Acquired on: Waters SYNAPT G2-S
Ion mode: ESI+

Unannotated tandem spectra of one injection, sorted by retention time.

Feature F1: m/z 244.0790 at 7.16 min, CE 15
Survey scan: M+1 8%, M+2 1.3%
Mass | RelativeIntensity
:--- | :---
117.1024 | 1000
100.0770 | 373
200.1270 | 105
226.0684 | 86
118.0886 | 82
244.0759 | 70
170.0816 | 69
244.0826 | 47
121.0678 | 47
154.0506 | 47
142.0793 | 44
148.0365 | 44
112.0720 | 41
118.1055 | 37
128.0653 | 36
182.1162 | 36
180.0858 | 36
107.0500 | 34

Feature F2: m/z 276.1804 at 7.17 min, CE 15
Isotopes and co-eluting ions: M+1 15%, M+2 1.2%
Mass | RelativeIntensity
:--- | :---
201.0469 | 1000
173.0509 | 131
175.0104 | 112
171.0372 | 84
235.0312 | 77
193.0228 | 66
128.0636 | 66
119.0490 | 66
120.0814 | 64
135.0305 | 60
154.0748 | 55
234.1842 | 53
107.0493 | 45
178.0855 | 39
125.0166 | 36
130.0665 | 36
229.1010 | 34
194.0791 | 33

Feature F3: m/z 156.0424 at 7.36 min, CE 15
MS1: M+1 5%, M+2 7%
Mass | RelativeIntensity
:--- | :---
102.0571 | 1000
142.0789 | 535
143.0821 | 366
130.0714 | 310
115.0508 | 296
153.0748 | 296
112.0540 | 268
156.0447 | 268
113.0747 | 253
130.0639 | 253
112.1106 | 211

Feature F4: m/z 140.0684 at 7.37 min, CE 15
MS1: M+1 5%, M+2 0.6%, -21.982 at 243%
Mass | RelativeIntensity
:--- | :---
140.0708 | 1000
115.0567 | 615
128.0652 | 385
117.0687 | 256

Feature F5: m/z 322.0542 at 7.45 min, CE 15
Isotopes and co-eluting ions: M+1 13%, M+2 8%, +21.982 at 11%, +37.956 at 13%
Mass | RelativeIntensity
:--- | :---
109.0776 | 1000
245.1649 | 983
265.0180 | 775
267.0235 | 756
250.1078 | 738
156.0862 | 624
160.1075 | 622
214.0446 | 586
196.1336 | 567
205.1531 | 567
150.0203 | 548
221.0913 | 548
275.0490 | 548
255.2147 | 530
190.9921 | 527
221.1481 | 511
248.1592 | 511
188.0345 | 492

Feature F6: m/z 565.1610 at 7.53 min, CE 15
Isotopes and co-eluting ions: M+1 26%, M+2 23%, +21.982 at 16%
Mass | RelativeIntensity
:--- | :---
565.1609 | 1000
174.8859 | 503
184.0738 | 130
393.2072 | 57
104.1068 | 47
176.8816 | 40
562.6333 | 37
527.1881 | 30
447.2791 | 26
320.7264 | 25
149.0669 | 24
486.0414 | 24
368.1497 | 23
176.8906 | 22
539.2604 | 21
411.2144 | 21
350.3766 | 20
389.1850 | 19

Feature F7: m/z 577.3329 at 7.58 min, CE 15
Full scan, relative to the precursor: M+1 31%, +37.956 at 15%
Mass | RelativeIntensity
:--- | :---
577.3338 | 1000
379.2504 | 21
203.0502 | 13
203.0572 | 11
397.2566 | 11
457.2841 | 10
446.3242 | 10
460.4273 | 9
381.2489 | 9
379.2405 | 8
369.4462 | 8
560.4301 | 8
341.1680 | 8
192.0719 | 8
385.1693 | 8
543.0916 | 8
217.1315 | 8
372.8452 | 8

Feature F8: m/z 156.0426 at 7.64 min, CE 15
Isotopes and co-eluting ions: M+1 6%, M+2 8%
Mass | RelativeIntensity
:--- | :---
128.0623 | 1000
131.0851 | 600
115.0532 | 385
143.0853 | 323
141.0719 | 308
154.0652 | 290

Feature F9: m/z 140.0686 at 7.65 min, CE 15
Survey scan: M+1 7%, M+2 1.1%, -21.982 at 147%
Mass | RelativeIntensity
:--- | :---
130.0774 | 1000
115.0555 | 971

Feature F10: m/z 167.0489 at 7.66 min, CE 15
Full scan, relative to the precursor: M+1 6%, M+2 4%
Mass | RelativeIntensity
:--- | :---
145.0657 | 1000
129.0738 | 825
141.0708 | 790
153.0714 | 456
157.8806 | 404
127.0517 | 386
153.0658 | 351
137.1089 | 298
126.0206 | 276

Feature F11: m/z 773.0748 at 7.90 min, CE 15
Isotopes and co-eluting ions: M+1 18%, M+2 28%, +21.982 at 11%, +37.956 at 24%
Mass | RelativeIntensity
:--- | :---
148.0041 | 1000
273.0182 | 620
398.0322 | 538
523.0453 | 168
400.0308 | 60
275.0156 | 56
399.0344 | 50
525.0467 | 31
149.9994 | 31
274.0219 | 27
149.0062 | 26
524.0511 | 20
356.1346 | 11
180.1028 | 11
524.0398 | 10

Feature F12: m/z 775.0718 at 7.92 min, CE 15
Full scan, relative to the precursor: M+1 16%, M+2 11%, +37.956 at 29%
Mass | RelativeIntensity
:--- | :---
148.0043 | 1000
273.0186 | 492
398.0313 | 323
400.0285 | 292
275.0132 | 159
150.0000 | 148
525.0439 | 84
399.0363 | 81
149.0070 | 65
523.0451 | 62
274.0190 | 58
275.0207 | 55
524.0441 | 47
399.0256 | 30
274.0246 | 25
526.0416 | 20
308.0930 | 16
401.0308 | 16

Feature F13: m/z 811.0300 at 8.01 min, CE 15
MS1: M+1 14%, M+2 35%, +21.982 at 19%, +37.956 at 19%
Mass | RelativeIntensity
:--- | :---
185.9606 | 1000
310.9748 | 633
435.9845 | 348
187.9574 | 156
435.9969 | 89
561.0046 | 81
560.2599 | 80
312.9690 | 72
436.9949 | 63
184.0745 | 61
437.9806 | 51
187.9518 | 43
561.2639 | 42
437.9910 | 41
311.9805 | 38
804.9080 | 37
201.9393 | 37
201.9308 | 36

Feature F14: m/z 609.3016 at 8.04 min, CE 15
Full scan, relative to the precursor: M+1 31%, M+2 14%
Mass | RelativeIntensity
:--- | :---
609.2999 | 1000
355.0711 | 191
266.9994 | 110
221.0876 | 99
282.0546 | 46
450.8319 | 44
181.1011 | 35
326.9633 | 33
147.0648 | 31
268.0069 | 31
316.9860 | 29
318.9279 | 29
207.0353 | 28
283.2581 | 28
288.1458 | 27
332.9540 | 26
209.7538 | 24
281.0520 | 23

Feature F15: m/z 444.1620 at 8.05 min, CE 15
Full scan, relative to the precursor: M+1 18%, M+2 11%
Mass | RelativeIntensity
:--- | :---
271.0586 | 1000
119.0841 | 392
444.1558 | 323
313.0772 | 302
264.0960 | 275
385.2004 | 251
343.0181 | 239
325.9334 | 225
213.1271 | 216
307.1508 | 216
264.1069 | 212
203.1490 | 210
218.0408 | 198
301.2010 | 198
192.8783 | 189
191.1468 | 171
273.8485 | 171
227.1222 | 167

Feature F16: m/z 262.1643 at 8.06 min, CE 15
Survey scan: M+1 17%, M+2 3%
Mass | RelativeIntensity
:--- | :---
122.0720 | 1000
144.0484 | 438
144.1019 | 187
262.1638 | 177
145.0510 | 137
143.0197 | 130
205.1314 | 79
177.1357 | 57
198.1179 | 54
186.0677 | 52
163.9675 | 49
191.0796 | 46
119.0514 | 45
118.0687 | 44
128.0256 | 44
136.0777 | 44
145.0126 | 44
129.0797 | 44

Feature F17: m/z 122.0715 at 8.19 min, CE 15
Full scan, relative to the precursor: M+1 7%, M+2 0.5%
Mass | RelativeIntensity
:--- | :---
122.0706 | 1000
103.0931 | 791
114.2114 | 651

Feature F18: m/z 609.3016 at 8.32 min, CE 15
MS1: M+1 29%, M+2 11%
Mass | RelativeIntensity
:--- | :---
609.3013 | 1000
180.1026 | 84
355.0690 | 15
303.1703 | 9
550.2565 | 8
281.0503 | 7
267.0030 | 6
181.1079 | 6
304.1717 | 6

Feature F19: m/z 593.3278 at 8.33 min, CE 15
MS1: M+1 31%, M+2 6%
Mass | RelativeIntensity
:--- | :---
593.3274 | 1000
344.1703 | 9

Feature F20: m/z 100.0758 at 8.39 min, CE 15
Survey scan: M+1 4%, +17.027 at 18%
Mass | RelativeIntensity
:--- | :---
100.0229 | 1000

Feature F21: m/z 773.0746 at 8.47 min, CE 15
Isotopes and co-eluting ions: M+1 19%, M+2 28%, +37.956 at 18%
Mass | RelativeIntensity
:--- | :---
148.0041 | 1000
273.0184 | 619
398.0322 | 542
523.0469 | 215
275.0174 | 52
525.0432 | 40
399.0323 | 39
400.0238 | 35
524.0465 | 32
400.0350 | 29
150.0007 | 27
274.0219 | 25
149.0081 | 16
149.0018 | 13

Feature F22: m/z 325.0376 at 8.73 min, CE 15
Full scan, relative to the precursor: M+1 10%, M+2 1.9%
Mass | RelativeIntensity
:--- | :---
144.0777 | 1000
213.0853 | 949
130.0671 | 893
138.0534 | 777
149.0689 | 696
197.0043 | 696
152.0702 | 669
281.2166 | 607
164.0722 | 598
110.0659 | 591
192.0677 | 581
226.0784 | 581
251.1147 | 571
110.0704 | 537
163.1218 | 536
193.1114 | 527
136.9434 | 500
164.1375 | 500

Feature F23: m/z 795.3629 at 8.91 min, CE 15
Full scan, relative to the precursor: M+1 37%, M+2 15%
Mass | RelativeIntensity
:--- | :---
795.3619 | 1000
778.3344 | 170
681.3174 | 89
706.3548 | 60
635.3128 | 52
779.3311 | 39
663.3171 | 29
779.3529 | 28
663.3027 | 26
706.3358 | 17
780.3286 | 15
682.3235 | 14
636.3123 | 12
707.3549 | 11
682.3381 | 11
680.3378 | 10
664.3177 | 10
682.3123 | 10

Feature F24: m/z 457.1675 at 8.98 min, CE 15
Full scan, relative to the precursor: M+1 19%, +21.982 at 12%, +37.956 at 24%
Mass | RelativeIntensity
:--- | :---
184.0905 | 1000
186.1059 | 329
185.0968 | 232
127.0327 | 229
230.0958 | 157
310.1147 | 127
326.1099 | 101
113.1075 | 93
126.0249 | 29
187.1086 | 24
125.0171 | 24
339.0211 | 21
199.1137 | 19
311.1180 | 17
231.0982 | 13
327.1122 | 13
398.0942 | 13
143.0276 | 13

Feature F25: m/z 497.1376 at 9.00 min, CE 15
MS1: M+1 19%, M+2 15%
Mass | RelativeIntensity
:--- | :---
268.0517 | 1000
164.9884 | 264
130.0501 | 260
186.1060 | 231
180.9835 | 154
148.0397 | 151
270.0489 | 121
269.0538 | 115
127.0329 | 80
224.0618 | 68
209.0382 | 64
194.0148 | 60
208.9784 | 55
172.0608 | 51
247.0746 | 47
189.0325 | 43
229.0643 | 40
275.0691 | 39

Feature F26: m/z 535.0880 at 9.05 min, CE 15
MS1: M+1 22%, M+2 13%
Mass | RelativeIntensity
:--- | :---
491.0973 | 1000
492.1006 | 232
493.1004 | 186
281.0522 | 47
320.0454 | 40
184.0745 | 31
494.1010 | 24
164.9836 | 23
354.0698 | 23
502.2600 | 22
104.1089 | 22
449.2369 | 21
447.1124 | 21
282.0460 | 20
320.0341 | 20
373.2079 | 19
331.0407 | 19
415.0331 | 19

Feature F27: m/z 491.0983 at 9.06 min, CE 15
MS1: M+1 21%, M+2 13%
Mass | RelativeIntensity
:--- | :---
304.9929 | 1000
207.0228 | 848
320.9869 | 742
408.0559 | 709
392.0588 | 533
164.9888 | 483
491.0970 | 228
376.9773 | 219
268.0526 | 206
222.0461 | 181
223.0534 | 176
224.0618 | 159
436.0486 | 137
180.9843 | 118
268.0467 | 106
184.0904 | 91
348.9812 | 85
364.0681 | 77

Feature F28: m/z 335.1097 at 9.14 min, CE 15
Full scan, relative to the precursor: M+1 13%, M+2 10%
Mass | RelativeIntensity
:--- | :---
228.1034 | 1000
131.0896 | 982
134.0982 | 964
219.1147 | 927
235.1093 | 891
177.1025 | 873
321.2159 | 854
118.0634 | 836
276.1104 | 824
155.0907 | 819
145.0610 | 746
199.1538 | 746
209.1302 | 727
250.1479 | 727
319.2345 | 673
261.1536 | 655
294.1111 | 655
273.1638 | 636

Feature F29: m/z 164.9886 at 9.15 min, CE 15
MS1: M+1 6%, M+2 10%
Mass | RelativeIntensity
:--- | :---
118.0874 | 1000
107.0227 | 552
122.0642 | 552
124.0533 | 500
153.0874 | 431
138.0594 | 414
147.0450 | 397
148.0617 | 362
120.0933 | 358
163.0550 | 304

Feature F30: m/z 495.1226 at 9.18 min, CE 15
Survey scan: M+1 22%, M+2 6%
Mass | RelativeIntensity
:--- | :---
304.9930 | 1000
207.0216 | 860
268.0517 | 811
320.9878 | 637
408.0534 | 521
164.9891 | 459
392.0598 | 392
186.1059 | 261
180.9843 | 214
306.9868 | 196
376.9760 | 145
184.0730 | 139
408.0631 | 133
224.0582 | 130
223.0556 | 125
222.0439 | 116
224.0638 | 110
409.0604 | 92

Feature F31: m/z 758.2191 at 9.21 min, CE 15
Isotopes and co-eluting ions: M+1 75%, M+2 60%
Mass | RelativeIntensity
:--- | :---
281.0505 | 1000
341.0179 | 434
221.0840 | 310
282.0512 | 259
207.0323 | 232
147.0658 | 230
341.0114 | 190
326.9657 | 157
429.0890 | 147
355.0688 | 144
342.0175 | 126
503.1028 | 117
283.0509 | 93
149.0454 | 85
184.0732 | 80
356.0705 | 79
343.0152 | 76
266.9989 | 65

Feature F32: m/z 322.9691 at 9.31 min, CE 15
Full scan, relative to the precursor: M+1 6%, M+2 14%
Mass | RelativeIntensity
:--- | :---
230.9216 | 1000
322.9698 | 528
241.9886 | 406
290.0138 | 240
204.1229 | 148
232.9225 | 125
202.0821 | 121
148.0233 | 116
135.9744 | 107
170.0172 | 107
250.0112 | 103
166.0439 | 98
210.9231 | 91
263.0211 | 89
157.0991 | 87
250.0630 | 84
253.8896 | 84
132.0757 | 82

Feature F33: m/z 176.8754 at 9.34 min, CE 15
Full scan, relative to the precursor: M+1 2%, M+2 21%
Mass | RelativeIntensity
:--- | :---
147.9788 | 1000
160.0798 | 795
135.0382 | 546
153.0653 | 523
124.0340 | 477
137.0478 | 477
118.0639 | 377

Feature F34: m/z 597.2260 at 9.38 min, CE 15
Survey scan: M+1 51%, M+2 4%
Mass | RelativeIntensity
:--- | :---
176.8753 | 1000
178.8752 | 199
233.9882 | 110
545.2835 | 104
377.2057 | 103
327.0864 | 95
304.1610 | 87
122.0729 | 84
541.1949 | 78
402.9531 | 74
507.1997 | 74
591.8122 | 74
479.0982 | 71
113.0681 | 71
534.4822 | 71
148.9436 | 70
597.2350 | 68
188.0358 | 67

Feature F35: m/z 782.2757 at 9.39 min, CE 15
Mass | RelativeIntensity
:--- | :---
782.2767 | 1000
176.8751 | 974
435.0124 | 261
728.5246 | 200
178.8699 | 97
178.8756 | 74
590.6165 | 70
539.1761 | 64
391.0300 | 57
723.3102 | 50
529.2331 | 48
773.7799 | 47
728.5382 | 47
557.1602 | 44
456.7011 | 41
229.9140 | 40
751.2263 | 40
567.0620 | 39

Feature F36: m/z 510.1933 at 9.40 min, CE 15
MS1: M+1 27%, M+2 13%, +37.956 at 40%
Mass | RelativeIntensity
:--- | :---
176.8753 | 1000
185.0981 | 338
178.8744 | 227
281.1071 | 109
126.0246 | 57
167.0931 | 56
510.1936 | 50
139.0972 | 42
314.7902 | 39
186.1051 | 29
110.0718 | 29
466.2012 | 28
423.1260 | 26
253.1126 | 25
282.1067 | 24
393.2300 | 21
392.2328 | 20
336.9620 | 16

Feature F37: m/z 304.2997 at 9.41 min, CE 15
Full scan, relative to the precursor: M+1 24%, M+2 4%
Mass | RelativeIntensity
:--- | :---
212.2371 | 1000
304.2970 | 545
213.2411 | 202
108.0457 | 195
212.2441 | 173
244.1179 | 83
136.0202 | 68
180.0011 | 66
130.0464 | 64
144.0987 | 61
142.0296 | 55
216.1054 | 54
267.0020 | 54
289.1744 | 48
113.0342 | 45
185.2279 | 45
149.0260 | 43
175.1169 | 43

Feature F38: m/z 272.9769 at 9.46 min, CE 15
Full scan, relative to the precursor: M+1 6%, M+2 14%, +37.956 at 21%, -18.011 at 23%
Mass | RelativeIntensity
:--- | :---
176.9368 | 1000
129.8653 | 691
117.0904 | 593
231.9438 | 553
261.9448 | 543
262.2995 | 484
229.0185 | 454
224.9422 | 415
112.9691 | 395
140.8762 | 395
135.8902 | 385
169.0675 | 385
176.8709 | 375
132.0065 | 346
117.9148 | 336
205.1257 | 326
148.1558 | 316
176.1740 | 316

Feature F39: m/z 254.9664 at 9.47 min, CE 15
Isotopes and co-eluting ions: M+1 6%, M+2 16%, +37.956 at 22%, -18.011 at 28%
Mass | RelativeIntensity
:--- | :---
202.9983 | 1000
191.0884 | 892
168.0650 | 567
209.1070 | 514
248.7611 | 514
165.0715 | 459
247.2061 | 459
216.9066 | 406
226.0844 | 406

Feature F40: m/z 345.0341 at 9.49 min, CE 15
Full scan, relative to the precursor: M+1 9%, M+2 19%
Mass | RelativeIntensity
:--- | :---
345.0371 | 1000
136.0580 | 470
176.8745 | 470
126.0228 | 441
241.7919 | 401
242.2827 | 401
187.1065 | 391
203.0839 | 313
337.3956 | 294
190.8893 | 274
177.1281 | 264
227.9645 | 254
294.2209 | 254
121.9199 | 245
218.0082 | 235
126.0564 | 225
128.0459 | 215
148.0431 | 215

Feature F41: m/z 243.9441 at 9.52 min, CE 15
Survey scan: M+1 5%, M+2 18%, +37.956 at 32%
Mass | RelativeIntensity
:--- | :---
173.9387 | 1000
108.9532 | 869
126.8446 | 605
225.9377 | 605
241.8033 | 553
127.1343 | 526
115.1507 | 474
161.9072 | 474
189.2049 | 474
240.9689 | 474
163.0357 | 460
118.0089 | 447
162.0618 | 447
185.1668 | 447
207.1984 | 447
215.2098 | 434
120.0995 | 421
174.0910 | 421

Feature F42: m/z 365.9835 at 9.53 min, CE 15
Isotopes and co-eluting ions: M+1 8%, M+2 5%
Mass | RelativeIntensity
:--- | :---
245.9413 | 1000
191.0489 | 167
174.0199 | 108
142.0318 | 94
114.0545 | 88
244.9530 | 87
243.9438 | 82
153.0474 | 72
252.9892 | 60
293.0684 | 59
245.0545 | 58
199.0531 | 52
246.9396 | 52
192.1531 | 51
130.0523 | 49
244.9471 | 48
333.4021 | 48
142.0511 | 47

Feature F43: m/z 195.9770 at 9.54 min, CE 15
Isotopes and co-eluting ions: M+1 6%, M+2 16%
Mass | RelativeIntensity
:--- | :---
103.0970 | 1000
163.0835 | 852
145.0639 | 778
110.1056 | 629

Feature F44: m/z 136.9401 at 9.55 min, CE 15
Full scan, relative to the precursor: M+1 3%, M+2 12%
Mass | RelativeIntensity
:--- | :---
137.0455 | 1000

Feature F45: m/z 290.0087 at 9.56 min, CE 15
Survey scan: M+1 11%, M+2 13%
Mass | RelativeIntensity
:--- | :---
170.0295 | 1000
109.0295 | 586
206.0309 | 471
183.0273 | 414
119.0590 | 400
128.0196 | 400
206.0387 | 386
172.0468 | 357
182.0269 | 357
126.0376 | 329
140.0181 | 329
169.0277 | 329
179.0575 | 329
254.0473 | 300
110.0594 | 286
112.0349 | 286
138.0188 | 286
126.0230 | 271

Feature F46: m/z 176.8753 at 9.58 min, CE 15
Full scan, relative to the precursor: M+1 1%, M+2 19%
Mass | RelativeIntensity
:--- | :---
107.1120 | 1000
176.8792 | 953
107.0322 | 627
115.1182 | 627
134.8852 | 561
162.0642 | 550
155.0181 | 495
154.0727 | 429
122.9273 | 407
156.1139 | 396
133.0492 | 385
138.0285 | 385
116.9634 | 374
106.0256 | 352
116.8932 | 352
133.1098 | 341
101.1074 | 297
102.0214 | 285

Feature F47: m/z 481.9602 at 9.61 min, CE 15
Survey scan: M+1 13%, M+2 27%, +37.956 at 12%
Mass | RelativeIntensity
:--- | :---
481.9604 | 1000
176.8762 | 119
387.9702 | 100
178.8717 | 41
195.9783 | 26
285.9109 | 23
369.9609 | 23
121.1034 | 20
371.9513 | 15
292.0132 | 14
136.9403 | 14
297.9360 | 13
386.0909 | 13
241.9142 | 12
244.8409 | 12
376.2746 | 12
457.4877 | 12
371.9607 | 11

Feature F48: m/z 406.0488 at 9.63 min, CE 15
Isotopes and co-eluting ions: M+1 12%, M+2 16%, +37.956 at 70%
Mass | RelativeIntensity
:--- | :---
178.8790 | 1000
176.8729 | 944
178.8725 | 859
311.0205 | 816
406.0485 | 668
116.0740 | 643
268.1351 | 643
100.0189 | 619
249.0003 | 594
160.8770 | 569
183.0672 | 569
247.9166 | 544
279.0101 | 544
308.0283 | 544
249.2514 | 542
189.9079 | 520
176.8793 | 505
145.8996 | 495

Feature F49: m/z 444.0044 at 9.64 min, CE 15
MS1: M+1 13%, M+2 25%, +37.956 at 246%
Mass | RelativeIntensity
:--- | :---
176.8755 | 1000
178.8745 | 432
444.0000 | 327
332.9910 | 240
333.9906 | 96
221.0141 | 91
247.9090 | 81
332.0018 | 81
115.0532 | 67
319.9983 | 67
425.9924 | 64
399.0772 | 63
327.1497 | 61
315.9709 | 59
263.3246 | 57
214.0443 | 55
314.9606 | 54
220.9960 | 54

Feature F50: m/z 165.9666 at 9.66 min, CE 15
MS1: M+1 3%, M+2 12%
Mass | RelativeIntensity
:--- | :---
134.0255 | 1000
133.9027 | 625
117.0840 | 614
153.9944 | 580
118.9893 | 557
142.0685 | 534
133.0656 | 489
146.8377 | 489
149.9458 | 477
131.9658 | 466
149.8519 | 466
102.1315 | 443
157.8000 | 420
125.0722 | 375
103.9728 | 364
139.1486 | 364
152.8872 | 364
132.8949 | 352

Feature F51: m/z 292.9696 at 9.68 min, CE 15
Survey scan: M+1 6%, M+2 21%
Mass | RelativeIntensity
:--- | :---
165.9673 | 1000
266.3237 | 747
196.9422 | 502
217.1226 | 427
110.0703 | 396
207.9805 | 381
114.0682 | 345
166.0996 | 335
165.9727 | 329
165.9619 | 329
136.0727 | 289
137.0176 | 289
199.0266 | 289
166.9726 | 213

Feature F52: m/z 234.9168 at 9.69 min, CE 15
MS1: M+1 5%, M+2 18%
Mass | RelativeIntensity
:--- | :---
162.0406 | 1000
171.0873 | 455
121.0652 | 424

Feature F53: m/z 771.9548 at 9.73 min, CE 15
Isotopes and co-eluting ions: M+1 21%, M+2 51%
Mass | RelativeIntensity
:--- | :---
165.9671 | 1000
292.9701 | 455
176.8755 | 181
419.9725 | 179
167.9649 | 113
294.9682 | 101
421.9706 | 52
178.8740 | 50
166.9701 | 38
390.9442 | 27
293.9749 | 19
250.9079 | 17
195.9778 | 17
546.9734 | 14
263.9438 | 12
420.9768 | 12
322.8981 | 11
322.9761 | 10

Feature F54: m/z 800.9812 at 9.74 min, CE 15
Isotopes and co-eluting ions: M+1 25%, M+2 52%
Mass | RelativeIntensity
:--- | :---
176.8755 | 1000
165.9673 | 466
178.8728 | 213
452.6971 | 191
292.9666 | 127
292.9738 | 94
419.9700 | 89
314.7903 | 68
590.6116 | 58
167.9656 | 53
294.9687 | 51
314.7819 | 47
412.7686 | 45
412.7572 | 43
550.6682 | 38
592.6146 | 34
180.8719 | 33
454.7018 | 33

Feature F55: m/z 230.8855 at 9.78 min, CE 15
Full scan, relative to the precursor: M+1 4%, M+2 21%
Mass | RelativeIntensity
:--- | :---
150.8994 | 1000
159.0793 | 625
121.9155 | 516
114.1266 | 498
140.8958 | 375

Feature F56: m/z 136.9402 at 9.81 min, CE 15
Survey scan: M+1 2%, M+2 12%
Mass | RelativeIntensity
:--- | :---
105.1231 | 1000
119.0642 | 981
129.9617 | 805
111.8621 | 789
100.9409 | 769
119.1365 | 769
121.0329 | 692
111.0010 | 596
128.8722 | 596
131.0468 | 577
101.0480 | 518
111.0631 | 498
124.9725 | 481
102.1316 | 442
114.8867 | 442
120.0256 | 423
111.0517 | 404
117.9879 | 404

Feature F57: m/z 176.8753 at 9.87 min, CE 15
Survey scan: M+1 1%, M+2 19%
Mass | RelativeIntensity
:--- | :---
176.8772 | 1000
121.0749 | 334
110.9106 | 287
132.8830 | 257
113.1457 | 230
124.0020 | 226
113.1138 | 212
140.1834 | 207
166.8667 | 198
164.9497 | 179
131.0916 | 165
149.8442 | 155
156.9621 | 151
160.1270 | 146
144.0419 | 141
100.9870 | 137
155.9806 | 137
132.8878 | 131

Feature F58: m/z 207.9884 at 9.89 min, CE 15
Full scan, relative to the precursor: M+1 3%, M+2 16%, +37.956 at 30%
Mass | RelativeIntensity
:--- | :---
192.1402 | 1000
162.0935 | 622
176.1304 | 622
193.1504 | 467
167.0884 | 400
151.0480 | 333

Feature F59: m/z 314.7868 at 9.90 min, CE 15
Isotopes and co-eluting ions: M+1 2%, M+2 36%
Mass | RelativeIntensity
:--- | :---
176.8756 | 1000
178.8734 | 223
149.0747 | 12
186.2370 | 11

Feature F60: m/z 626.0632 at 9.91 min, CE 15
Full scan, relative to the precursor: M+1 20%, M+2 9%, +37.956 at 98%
Mass | RelativeIntensity
:--- | :---
176.8754 | 1000
178.8733 | 311
136.9402 | 139
250.0931 | 72
382.9413 | 50
454.6961 | 37
250.1011 | 36
177.8814 | 33
452.7003 | 31
177.1355 | 31
131.0144 | 26
312.9294 | 26
316.7838 | 25
556.9476 | 24
465.9794 | 24
590.6068 | 23
312.9237 | 22
594.6115 | 22

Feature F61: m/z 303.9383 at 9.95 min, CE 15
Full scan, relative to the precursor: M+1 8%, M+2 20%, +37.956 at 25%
Mass | RelativeIntensity
:--- | :---
212.2369 | 1000
243.9177 | 297
208.7947 | 147
213.2479 | 112
208.8051 | 95
117.9734 | 84
269.7645 | 82
244.9143 | 74
226.2094 | 69
281.9469 | 69
104.8513 | 65
245.9155 | 57
272.1654 | 55
135.0894 | 54
195.0972 | 54
110.8460 | 51
230.0615 | 51
272.9267 | 51

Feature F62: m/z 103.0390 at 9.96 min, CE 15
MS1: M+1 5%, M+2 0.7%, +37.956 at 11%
Mass | RelativeIntensity
:--- | :---
101.0958 | 1000

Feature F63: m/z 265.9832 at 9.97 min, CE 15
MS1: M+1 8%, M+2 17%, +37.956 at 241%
Mass | RelativeIntensity
:--- | :---
122.0717 | 1000
110.0703 | 699
252.9465 | 554
248.9892 | 458
179.0838 | 398
160.0853 | 385
129.0685 | 374
162.0734 | 325
195.0208 | 325
220.0717 | 325
123.0928 | 313
224.0779 | 313
209.9759 | 289
136.0711 | 277
113.1063 | 265
178.0501 | 253
150.0952 | 241
197.1361 | 241

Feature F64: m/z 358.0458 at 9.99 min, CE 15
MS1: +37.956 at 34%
Mass | RelativeIntensity
:--- | :---
268.3000 | 1000
269.3090 | 229
123.0573 | 224
121.0659 | 212
141.0749 | 208
237.9892 | 196
161.0838 | 195
155.9945 | 187
103.9324 | 175
128.0682 | 166
189.9014 | 150
179.0721 | 133
263.0880 | 133
287.7971 | 129
178.8715 | 123
159.0775 | 120
162.0248 | 116
261.1172 | 116

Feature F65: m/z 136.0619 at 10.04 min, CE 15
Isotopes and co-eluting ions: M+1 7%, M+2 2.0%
Mass | RelativeIntensity
:--- | :---
136.0610 | 1000
105.0448 | 938

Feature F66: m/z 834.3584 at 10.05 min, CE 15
Mass | RelativeIntensity
:--- | :---
281.0480 | 1000
834.3589 | 780
356.0689 | 646
355.0701 | 561
176.8736 | 446
221.0874 | 419
282.0533 | 399
207.0338 | 394
221.0807 | 368
355.0646 | 340
357.0699 | 331
342.0209 | 272
266.9995 | 254
832.4036 | 236
826.3233 | 210
269.0007 | 205
357.0600 | 200
343.0190 | 192

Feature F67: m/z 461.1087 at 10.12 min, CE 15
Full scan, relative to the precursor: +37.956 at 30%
Mass | RelativeIntensity
:--- | :---
209.1360 | 1000
404.2075 | 973
158.0922 | 945
136.0585 | 933
130.0506 | 877
189.1300 | 767
255.1782 | 740
273.1198 | 738
283.0748 | 726
171.1149 | 699
185.1314 | 699
163.1523 | 685
208.0602 | 685
176.8771 | 658
183.1171 | 630
104.0531 | 616
133.1022 | 616
109.1016 | 603

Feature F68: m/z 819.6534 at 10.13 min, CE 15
Mass | RelativeIntensity
:--- | :---
176.8756 | 1000
475.0432 | 265
178.8755 | 230
804.8474 | 213
232.8977 | 206
744.0662 | 201
620.7808 | 200
801.7873 | 190
357.1803 | 187
725.9260 | 178
234.8981 | 176
761.4428 | 176
651.2551 | 173
731.1036 | 173
305.6716 | 167
130.0533 | 161
622.7640 | 155
692.1969 | 155

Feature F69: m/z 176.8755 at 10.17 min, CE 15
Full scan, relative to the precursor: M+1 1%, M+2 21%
Mass | RelativeIntensity
:--- | :---
110.0714 | 1000
113.9057 | 732
104.0508 | 620
176.8715 | 612
124.0751 | 535
163.0543 | 394
136.1329 | 352
117.0602 | 338
121.0749 | 324
119.0822 | 296
104.9673 | 250
152.0587 | 225
176.8765 | 141

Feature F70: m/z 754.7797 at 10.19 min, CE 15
Mass | RelativeIntensity
:--- | :---
281.0523 | 1000
667.2859 | 454
341.0150 | 411
754.7811 | 392
222.9893 | 318
668.2827 | 280
429.0904 | 234
415.0349 | 226
221.0819 | 216
221.0874 | 197
503.1091 | 185
669.2761 | 169
281.0421 | 160
411.1468 | 142
207.0319 | 136
355.0721 | 132
429.0804 | 130
147.0624 | 130

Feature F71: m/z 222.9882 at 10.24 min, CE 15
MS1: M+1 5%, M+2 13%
Mass | RelativeIntensity
:--- | :---
117.1579 | 1000
191.0009 | 825
164.0292 | 772
109.0760 | 684
164.9865 | 333
196.0684 | 333
129.0675 | 316
180.0738 | 316
174.8161 | 281
189.8486 | 281
105.0980 | 263
128.0614 | 246
178.0690 | 246

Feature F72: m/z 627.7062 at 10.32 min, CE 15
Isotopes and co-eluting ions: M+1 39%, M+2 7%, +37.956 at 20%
Mass | RelativeIntensity
:--- | :---
458.8267 | 1000
136.0642 | 897
627.7085 | 710
350.0094 | 522
248.8956 | 506
222.9892 | 499
525.2340 | 493
611.2033 | 401
156.0818 | 390
556.3085 | 388
187.1042 | 368
568.3385 | 338
468.2208 | 323
227.0614 | 309
332.2422 | 309
155.0833 | 302
169.0528 | 294
573.8092 | 294

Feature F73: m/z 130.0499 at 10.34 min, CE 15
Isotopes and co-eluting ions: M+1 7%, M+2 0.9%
Mass | RelativeIntensity
:--- | :---
130.0497 | 1000
112.0395 | 846

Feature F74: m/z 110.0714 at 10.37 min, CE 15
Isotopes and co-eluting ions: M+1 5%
Mass | RelativeIntensity
:--- | :---
110.0676 | 1000
110.0727 | 815
102.4533 | 463
103.3935 | 253
